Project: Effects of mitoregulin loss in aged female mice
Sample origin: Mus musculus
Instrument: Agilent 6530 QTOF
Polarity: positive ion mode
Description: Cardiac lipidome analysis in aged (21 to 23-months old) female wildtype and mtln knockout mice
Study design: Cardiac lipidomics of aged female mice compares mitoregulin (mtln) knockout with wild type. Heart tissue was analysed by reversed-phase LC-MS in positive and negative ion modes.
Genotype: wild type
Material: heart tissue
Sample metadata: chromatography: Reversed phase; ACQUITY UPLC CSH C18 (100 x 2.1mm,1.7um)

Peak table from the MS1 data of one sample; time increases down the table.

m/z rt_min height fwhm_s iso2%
350.341 5.59 4.3e3 6 -
852.556 5.60 1.2e4 6 19
448.337 5.60 4.0e3 7 -
829.577 5.60 2.6e3 4 -
895.660 5.60 2.5e3 6 22
796.549 5.60 1.8e3 7 -
822.483 5.61 2.0e4 5 24
850.591 5.61 4.2e3 8 -
806.527 5.61 1.8e3 4 -
696.484 5.63 1.3e4 4 14
766.561 5.63 6.1e3 5 22
211.192 5.63 2.0e3 41 -
303.128 5.64 4.5e3 32 -
867.629 5.65 1.4e4 5 16
434.320 5.65 8.4e3 5 -
331.160 5.65 4.3e3 33 -
317.144 5.66 6.9e3 33 -
450.431 5.66 1.7e3 6 -
225.208 5.70 4.0e3 44 -
795.644 5.71 5.8e3 6 18
398.328 5.71 4.0e3 6 -
227.204 5.71 1.7e3 42 -
496.472 5.72 5.8e3 5 -
850.557 5.72 5.6e3 4 -
776.232 5.72 3.9e3 5 62
625.320 5.72 1.7e3 8 33
1006.767 5.74 1.6e4 6 23
336.263 5.74 4.0e3 6 -
119.089 5.74 1.9e3 61 -
608.464 5.76 3.7e3 6 -
712.503 5.76 2.6e3 8 -
888.518 5.79 2.3e4 7 21
958.595 5.79 1.0e4 9 22
972.611 5.79 5.5e3 8 23
822.560 5.79 4.0e3 6 -
726.530 5.80 9.3e3 5 25
653.441 5.80 4.9e3 5 14
838.560 5.80 4.3e3 9 23
691.399 5.80 1.8e3 6 -
675.424 5.82 3.8e3 6 -
